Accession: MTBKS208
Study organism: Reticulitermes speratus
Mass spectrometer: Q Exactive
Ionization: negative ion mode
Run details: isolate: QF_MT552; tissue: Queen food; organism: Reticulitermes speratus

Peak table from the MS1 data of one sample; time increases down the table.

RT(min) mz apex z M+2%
45.79 504.7795 1.3e4 - -
45.89 498.7876 6.7e4 - -
45.89 698.9125 1.2e4 - -
45.97 257.8192 4.1e4 - -
46.11 328.9844 1.2e4 - -
46.15 411.9534 1.6e4 - -
46.15 317.1608 1.1e4 - -
46.25 497.7881 7.4e4 - -
46.25 348.8597 5.7e4 - -
46.25 529.8031 5.3e4 - -
46.25 656.7163 4.7e4 - -
46.25 660.7109 4.5e4 - -
46.25 366.9059 4.2e4 - -
46.25 515.7882 4.0e4 - -
46.25 504.7620 3.9e4 - -
46.25 483.8341 3.9e4 - -
46.25 517.7751 3.7e4 - -
46.25 556.7780 3.2e4 - -
46.25 551.8453 3.1e4 - -
46.25 571.8865 3.0e4 - -
46.25 543.7827 3.0e4 - -
46.25 537.7709 2.6e4 - -
46.25 568.7722 1.8e4 - -
46.25 652.7215 1.6e4 - -
46.25 501.7537 1.5e4 - -
46.25 413.7918 1.5e4 - -
46.25 495.7925 1.5e4 - -
46.25 492.7527 1.4e4 - -
46.28 390.8708 7.5e4 1 -
46.28 507.7985 6.4e4 1 110
46.28 535.7935 4.5e4 - -
46.28 514.8372 3.6e4 - -
46.28 441.7868 3.2e4 - -
46.28 504.7794 3.2e4 - -
46.28 533.7752 2.4e4 - -
46.28 543.7646 2.2e4 - -
46.28 486.7723 2.1e4 - -
46.28 395.7809 2.1e4 - -
46.28 463.7689 1.7e4 - -
46.28 505.8036 1.1e4 - -
46.28 277.8767 1.1e4 - -
46.31 417.2121 1.3e4 - -
46.34 537.7928 3.6e4 - -
46.34 588.8563 1.8e4 - -
46.34 271.0073 1.6e4 - -
46.37 403.1975 1.1e4 - -
46.44 249.1495 4.6e4 - -
46.48 289.1295 1.2e4 - -
46.48 257.1758 1.2e4 - -
46.51 761.5991 2.4e4 1 -
46.51 231.8708 1.4e4 - -
46.55 553.8401 9.4e4 - -
46.55 498.7876 8.0e4 - -
46.55 496.7908 7.4e4 - -
46.55 465.7873 6.9e4 - -
46.55 467.7861 5.5e4 - -
46.55 555.8398 4.7e4 - -
46.55 660.7114 4.1e4 - -
46.55 509.7976 3.5e4 - -
46.55 504.7620 3.1e4 - -
46.55 537.7927 3.0e4 - -
46.55 571.8865 2.4e4 - -
46.55 514.8373 2.2e4 - -
46.55 525.8090 1.6e4 - -
46.55 441.7871 1.6e4 - -
46.55 501.7533 1.5e4 - -
46.55 568.7722 1.2e4 - -
46.58 317.1243 1.3e4 - -
46.60 420.8420 1.2e4 - -
46.62 440.9246 2.6e4 - -
46.62 382.0006 1.8e4 - -
46.62 285.1346 1.5e4 - -
46.81 416.8472 1.6e4 - -
46.81 301.1658 1.2e4 - -
46.84 521.2156 1.2e4 - -
47.02 336.8589 1.5e4 - -
47.04 243.1600 1.6e4 - -
47.28 660.7104 2.9e4 - -
47.28 656.7163 2.2e4 - -
47.28 543.7827 2.0e4 - -
47.28 504.7622 1.9e4 - -
47.28 551.8449 1.2e4 - -
47.32 553.8402 8.0e4 1 56
47.32 498.7872 8.0e4 1 -
47.32 348.8597 6.2e4 - -
47.32 465.7873 4.9e4 - -
47.32 496.7905 4.9e4 - -
47.32 507.7985 3.5e4 - -
47.32 529.8030 2.7e4 - -
47.32 515.7881 2.6e4 - -
47.32 483.8337 2.6e4 - -
47.32 571.8868 2.6e4 - -
47.32 517.7753 2.0e4 - -
47.32 494.7931 2.0e4 - -
47.32 441.7868 1.9e4 - -
47.32 504.7797 1.7e4 - -
47.32 309.8568 1.6e4 - -
47.32 514.8372 1.6e4 - -
47.32 486.7722 1.5e4 - -
47.32 537.7701 1.4e4 - -
47.32 413.7920 1.3e4 - -
47.32 506.7573 1.2e4 - -
47.35 356.8309 2.2e4 - -
47.49 470.7837 2.4e4 - -
47.49 656.7164 2.3e4 - -
47.49 342.8253 1.2e4 - -
47.52 497.7884 4.1e4 - -
47.52 467.7864 3.3e4 - -
47.52 537.7929 2.6e4 - -
47.52 503.7828 1.7e4 - -
47.52 379.8639 1.5e4 - -
47.52 501.7541 1.1e4 - -
47.56 490.7565 1.9e4 - -
47.59 342.0521 1.1e4 - -
47.79 313.1297 1.2e4 - -
47.82 557.8349 7.6e4 - -
47.82 502.7806 6.3e4 - -
47.82 553.8402 5.1e4 - -
47.82 465.7876 2.8e4 - -
47.82 509.7981 1.6e4 - -
47.82 259.8162 1.4e4 - -
47.85 511.7929 8.4e4 - -
47.85 539.7879 7.1e4 - -
47.85 496.7906 3.7e4 - -
47.85 515.7871 1.5e4 - -
48.07 543.7829 1.1e4 - -
48.09 351.9422 1.9e4 - -
48.09 452.0039 1.4e4 - -
48.09 297.0472 1.2e4 - -
48.09 339.9164 1.1e4 - -
48.15 336.8589 2.3e4 - -
48.29 660.7111 2.2e4 - -
48.29 497.1675 1.3e4 - -
48.42 381.2319 1.2e4 - -
48.48 539.7884 4.2e4 - -
48.56 239.1286 1.7e4 - -
48.59 255.1237 1.2e4 - -
48.62 467.7863 4.3e4 - -
48.76 502.7803 9.9e4 1 -
48.76 539.7880 9.4e4 1 -
48.76 553.8402 6.9e4 - -
48.76 496.7906 4.4e4 - -
48.76 555.8393 3.9e4 - -
48.76 504.7619 2.0e4 - -
48.76 535.7940 1.8e4 - -
48.76 517.7751 1.4e4 - -
48.76 391.0319 1.2e4 - -
48.79 316.9093 1.6e4 - -
48.84 497.7882 3.6e4 - -
48.84 515.7884 2.6e4 - -
48.87 348.8595 6.0e4 - -
48.94 229.1442 1.3e4 - -
48.96 231.0059 1.3e4 - -
49.01 615.7138 1.1e4 - -
49.07 553.8401 9.8e4 - -
49.07 465.7873 8.3e4 - -
49.07 497.7883 7.2e4 - -
49.07 348.8597 7.1e4 - -
49.07 390.8711 7.0e4 1 -
49.07 467.7863 6.3e4 - -
49.07 656.7161 6.2e4 - -
49.07 496.7909 5.6e4 - -
49.07 660.7110 5.4e4 - -
49.07 555.8394 4.8e4 - -
49.07 366.9059 4.7e4 - -
49.07 509.7978 3.7e4 - -
49.07 507.7983 3.7e4 - -
49.07 483.8340 3.0e4 - -
49.07 529.8036 3.0e4 - -
49.07 571.8867 2.9e4 - -
49.07 537.7931 2.6e4 - -
49.07 356.8310 2.3e4 - -
49.07 441.7871 2.2e4 - -
49.07 504.7620 2.0e4 - -
49.07 551.8447 1.9e4 - -
49.07 463.7690 1.6e4 - -
49.07 494.7924 1.5e4 - -
49.07 504.7799 1.5e4 - -
49.07 342.8253 1.3e4 - -
49.07 501.7534 1.2e4 - -
49.07 256.9395 1.2e4 - -
49.27 356.8309 1.4e4 - -
49.50 465.7873 9.3e4 - -
49.50 555.8394 8.8e4 - -
49.50 496.7907 8.5e4 - -
49.50 660.7108 6.9e4 - -
49.50 571.8872 5.0e4 - -
49.50 543.7826 4.6e4 - -
49.50 504.7621 4.3e4 - -
49.50 529.8031 3.5e4 - -
49.50 537.7701 1.2e4 - -
49.63 467.7866 9.2e4 - -
49.63 509.7980 7.9e4 - -
49.63 517.7752 7.2e4 - -
49.63 515.7880 6.9e4 - -
49.63 537.7927 6.6e4 - -
49.63 483.8339 6.4e4 - -
49.63 507.7990 6.1e4 - -
49.63 348.8596 5.8e4 - -
49.63 514.8369 5.6e4 - -
49.63 656.7166 5.6e4 - -
49.63 571.8870 5.4e4 - -
49.63 660.7109 5.3e4 - -
49.63 441.7865 4.1e4 - -
49.63 395.7810 3.8e4 - -
49.63 504.7796 3.5e4 - -
49.63 658.7159 3.3e4 - -
49.63 486.7724 3.2e4 - -
49.63 350.8584 2.5e4 - -
49.63 413.7920 2.3e4 - -
49.66 440.9248 2.7e4 - -
49.84 480.9909 1.7e4 - -
50.05 425.9906 1.2e4 - -
50.23 497.7881 2.0e4 - -
50.23 299.1496 1.6e4 - -
50.23 331.9793 1.2e4 - -
50.29 509.7982 1.2e4 - -
50.29 554.8423 1.2e4 - -
50.54 539.7881 9.7e4 1 -
50.54 553.8402 9.4e4 - -
50.54 555.8389 8.1e4 - -
50.54 467.7863 8.1e4 - -
50.54 348.8595 7.1e4 - -
50.54 660.7109 6.6e4 - -
50.54 656.7157 6.1e4 - -
50.54 571.8865 5.3e4 - -
50.54 483.8337 5.0e4 - -
50.54 465.7873 4.9e4 - -
50.54 366.9058 4.6e4 - -
50.54 395.7811 3.9e4 - -
50.54 486.7721 2.9e4 - -
50.54 543.7825 2.6e4 - -
50.54 504.7791 2.4e4 - -
50.54 413.7919 2.2e4 - -
50.54 417.2117 1.4e4 - -
50.54 513.7940 1.4e4 - -
50.58 497.7881 6.4e4 - -
50.58 496.7904 5.8e4 - -
50.58 515.7877 3.2e4 - -
50.58 517.7750 2.2e4 - -
50.58 350.8583 2.0e4 - -
50.58 494.7918 1.4e4 - -
50.65 376.9641 1.1e4 - -
50.70 451.2925 3.4e4 - -
50.70 452.0038 1.7e4 - -
50.70 357.8806 1.7e4 - -
50.70 407.1883 1.3e4 - -
50.72 312.1724 8.2e4 1 -
50.72 326.1879 6.9e4 1 -
50.72 507.7984 2.3e4 - -
50.72 503.7829 2.0e4 - -
50.72 258.9831 1.7e4 - -
50.72 420.9868 1.4e4 - -
50.74 554.8411 1.7e4 - -
50.77 353.8565 1.3e4 - -
50.89 475.9873 1.2e4 - -
51.04 356.8309 1.7e4 - -
51.04 615.7131 1.4e4 - -
51.33 309.1744 2.9e4 - -
51.33 452.2951 1.6e4 - -
51.35 440.9249 2.6e4 - -
51.38 271.9214 2.4e4 - -
51.38 377.8622 2.0e4 - -
51.38 249.1493 1.3e4 - -
51.56 504.0799 4.1e4 - -
51.56 660.7106 2.6e4 - -
51.56 656.7163 1.8e4 - -
51.56 508.2084 1.7e4 - -
51.56 520.2172 1.4e4 - -
51.56 225.0072 1.3e4 - -
51.58 501.7870 2.4e4 - -
51.58 465.7873 2.4e4 - -
51.61 509.7978 1.9e4 - -
51.67 377.8624 2.2e4 - -
51.79 349.8673 1.8e4 - -
51.81 336.8590 4.1e4 - -
51.81 483.8339 1.8e4 - -
51.81 615.7134 1.4e4 - -
51.86 313.1649 2.3e4 - -
51.86 297.8273 1.4e4 - -
52.49 293.1793 2.2e4 - -
52.49 327.1805 2.1e4 - -
52.55 331.0001 6.1e4 - -
52.55 336.8590 3.2e4 - -
52.84 656.7158 3.7e4 1 -
52.84 512.7944 2.1e4 - -
52.84 504.7793 1.3e4 - -
52.87 496.7902 4.7e4 - -
52.87 497.7880 4.4e4 - -
52.87 515.7880 2.9e4 - -
52.87 483.8340 2.7e4 - -
52.87 543.7827 2.0e4 - -
52.87 517.7752 1.8e4 - -
52.90 499.7874 1.7e4 - -
52.90 271.2280 1.2e4 - -
52.93 660.7106 3.3e4 - -
52.93 377.8624 2.3e4 - -
52.93 350.8584 1.9e4 - -
52.93 413.7919 1.2e4 - -
52.93 369.8440 1.1e4 - -
52.96 539.7879 6.4e4 - -
52.96 465.7874 2.9e4 - -
52.96 349.8675 2.4e4 - -
52.96 507.7984 1.9e4 - -
52.96 441.7868 1.8e4 - -
52.96 494.7919 1.5e4 - -
52.96 367.9086 1.5e4 - -
52.99 498.7850 9.4e4 - -
52.99 467.7862 4.1e4 - -
52.99 571.8864 2.7e4 - -
52.99 440.9249 2.4e4 - -
52.99 395.7807 1.7e4 - -
52.99 537.7928 1.3e4 - -
52.99 551.8452 1.1e4 - -
53.02 508.2085 1.7e4 - -
53.02 512.8372 1.2e4 - -
53.07 509.7979 2.6e4 - -
53.07 486.7717 1.7e4 - -
53.07 305.8607 1.5e4 - -
53.07 362.9117 1.3e4 - -
53.07 615.7136 1.3e4 - -
53.07 338.8592 1.2e4 - -
53.07 324.9990 1.1e4 - -
53.10 553.8400 4.3e4 1 105
53.10 540.7895 1.5e4 - -
53.13 307.8561 8.0e4 - -
53.13 366.9059 5.5e4 - -
53.13 315.8931 1.3e4 - -
53.15 348.8594 5.5e4 - -
53.15 518.2374 4.2e4 1 -
53.15 385.0572 1.8e4 - -
53.15 337.2054 1.6e4 - -
53.15 305.9366 1.6e4 - -
53.15 324.8462 1.5e4 - -
53.15 559.8380 1.5e4 - -
53.15 658.7158 1.4e4 - -
53.15 317.9657 1.2e4 - -
53.15 277.0116 1.2e4 - -
53.22 309.8565 1.5e4 - -
53.38 293.1784 2.0e4 - -
53.43 255.1236 1.2e4 - -
53.67 656.7161 2.3e4 - -
53.67 441.7868 1.4e4 - -
53.70 391.8715 1.5e4 - -
53.73 502.7804 7.9e4 1 -
53.73 511.7928 7.1e4 - -
53.73 366.9058 6.4e4 - -
53.73 539.7879 5.6e4 1 -
53.73 553.8399 4.9e4 1 70
53.73 497.7881 4.3e4 - -
53.73 465.7871 3.7e4 - -
53.73 467.7863 3.4e4 - -
53.73 507.7984 2.8e4 - -
53.73 350.8584 2.4e4 - -
53.73 515.7871 1.9e4 - -
53.73 543.7825 1.8e4 - -
53.73 395.7811 1.7e4 - -
53.73 658.7167 1.5e4 - -
53.73 486.7721 1.3e4 - -
53.73 551.8444 1.1e4 - -
53.77 483.8336 2.1e4 - -
53.77 377.8621 1.9e4 - -
53.77 260.9968 1.1e4 - -
53.80 660.7109 2.5e4 - -
53.80 494.7914 1.5e4 - -
53.80 537.7927 1.2e4 - -
53.80 517.7753 1.2e4 - -
53.86 342.8250 1.7e4 - -
53.94 277.1446 2.9e4 - -
54.24 293.1788 2.5e4 - -
54.34 236.0781 1.2e4 - -
54.57 508.2089 1.4e4 - -
54.65 353.2005 2.4e4 - -
54.98 381.2320 1.1e4 - -
55.35 417.2113 1.3e4 - -
55.35 404.9227 1.1e4 - -
55.56 401.0448 1.2e4 - -
55.69 328.9844 1.2e4 - -
55.81 257.0518 1.3e4 - -
55.84 313.0543 1.1e4 - -
55.92 475.9873 1.2e4 - -
55.98 399.9275 1.3e4 - -
56.04 338.8591 1.3e4 - -
56.13 397.2266 1.8e4 - -
56.13 344.9459 1.2e4 - -
56.18 656.7158 3.3e4 - -
56.18 322.0014 1.3e4 - -
56.18 260.9968 1.2e4 - -
56.18 404.9228 1.1e4 - -
56.54 242.1759 4.0e4 - -
56.54 316.9093 1.9e4 - -
56.54 239.9028 1.9e4 - -
56.54 369.8441 1.9e4 - -
56.54 253.1446 1.6e4 - -
56.54 344.9456 1.6e4 - -
56.54 324.8462 1.4e4 - -
56.54 242.8872 1.4e4 - -
56.54 378.9814 1.3e4 - -
56.54 430.8963 1.2e4 - -
56.54 512.8370 1.2e4 - -
